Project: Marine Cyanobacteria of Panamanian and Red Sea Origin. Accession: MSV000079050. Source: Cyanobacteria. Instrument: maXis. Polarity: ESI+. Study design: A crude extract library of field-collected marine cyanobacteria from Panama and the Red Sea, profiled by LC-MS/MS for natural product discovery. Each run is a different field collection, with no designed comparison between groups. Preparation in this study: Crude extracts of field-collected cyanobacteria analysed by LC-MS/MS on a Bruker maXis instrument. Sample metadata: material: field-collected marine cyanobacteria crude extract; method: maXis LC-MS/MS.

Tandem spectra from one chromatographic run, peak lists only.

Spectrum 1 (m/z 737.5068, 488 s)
133.087(6)
184.075(9)
185.075(6)
209.104(4)
337.103(5)
347.191(4)
347.248(7)
365.098(7)
385.184(4)
391.236(4)
403.262(5)
405.241(4)
411.273(6)
419.190(7)
547.331(9)
733.563(11)
735.690(5)
737.501(100)

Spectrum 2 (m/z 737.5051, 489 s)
148.084(8)
163.037(8)
180.931(6)
184.073(10)
262.299(10)
281.243(10)
359.244(7)
361.275(7)
375.240(12)
385.182(5)
455.232(9)
527.719(8)
536.657(9)
565.748(8)
597.532(14)
734.548(7)
735.402(7)
737.502(100)

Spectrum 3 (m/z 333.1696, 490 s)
105.031(8)
121.095(8)
125.136(8)
149.060(13)
150.059(7)
175.155(6)
189.167(6)
209.187(5)
257.187(7)
279.156(8)
293.169(5)
315.156(7)
331.191(9)
331.225(24)
333.169(100)

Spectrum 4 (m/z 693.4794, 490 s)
135.044(6)
293.099(8)
305.254(6)
322.715(7)
349.117(9)
349.234(8)
351.205(9)
353.198(7)
355.153(9)
369.244(6)
372.242(6)
389.266(7)
411.207(9)
413.250(9)
460.313(6)
490.890(6)
630.432(8)
693.475(100)

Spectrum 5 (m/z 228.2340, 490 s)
121.063(9)
133.048(6)
143.059(6)
151.046(6)
173.101(7)
181.126(6)
184.098(6)
209.188(9)
226.190(5)
226.214(9)
228.233(100)

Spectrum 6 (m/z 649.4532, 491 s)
184.072(11)
293.246(5)
295.204(6)
307.219(8)
309.239(6)
309.278(19)
310.278(5)
333.171(9)
337.107(16)
337.233(5)
338.102(6)
363.111(22)
384.700(5)
386.114(5)
527.208(5)
646.499(5)
647.431(7)
649.451(100)

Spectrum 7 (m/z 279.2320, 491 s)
74.007(7)
121.027(10)
123.079(9)
135.116(6)
137.169(6)
149.023(100)
150.025(12)
172.077(7)
195.147(6)
203.926(6)
207.142(10)
223.207(8)
234.224(7)
263.243(8)
264.231(9)
277.215(20)
277.253(21)
279.231(42)

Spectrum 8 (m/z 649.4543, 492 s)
184.075(36)
192.997(7)
293.169(7)
309.275(15)
310.278(12)
333.101(9)
333.165(8)
333.236(8)
337.107(17)
356.279(7)
363.108(9)
365.101(7)
375.252(8)
376.249(7)
437.227(7)
448.788(7)
646.348(7)
649.450(100)

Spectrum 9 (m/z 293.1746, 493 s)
122.097(5)
124.077(7)
140.113(3)
164.140(3)
181.047(8)
195.152(3)
221.192(4)
237.222(3)
238.218(3)
239.130(4)
252.237(3)
259.165(3)
275.196(3)
275.235(4)
277.256(3)
291.194(3)
291.229(6)
293.173(100)

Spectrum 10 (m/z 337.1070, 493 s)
107.049(6)
173.036(6)
235.227(5)
249.145(4)
261.180(9)
263.201(4)
271.111(6)
281.257(6)
299.229(5)
321.234(8)
321.272(4)
331.792(5)
334.293(5)
335.120(6)
335.253(14)
335.286(7)
337.104(100)

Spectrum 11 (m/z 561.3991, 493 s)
133.086(5)
209.191(4)
221.130(4)
223.207(4)
277.210(6)
283.255(6)
291.189(6)
293.170(41)
294.179(12)
305.248(9)
309.270(8)
337.106(7)
338.097(4)
376.228(5)
393.210(5)
457.297(5)
543.379(4)
561.397(100)

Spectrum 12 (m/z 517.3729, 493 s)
187.097(6)
209.192(8)
221.168(6)
225.164(6)
254.185(6)
273.184(6)
280.234(8)
293.173(79)
293.240(8)
294.178(14)
299.192(6)
303.202(6)
309.275(15)
311.251(6)
313.206(7)
331.126(6)
378.326(7)
517.368(100)
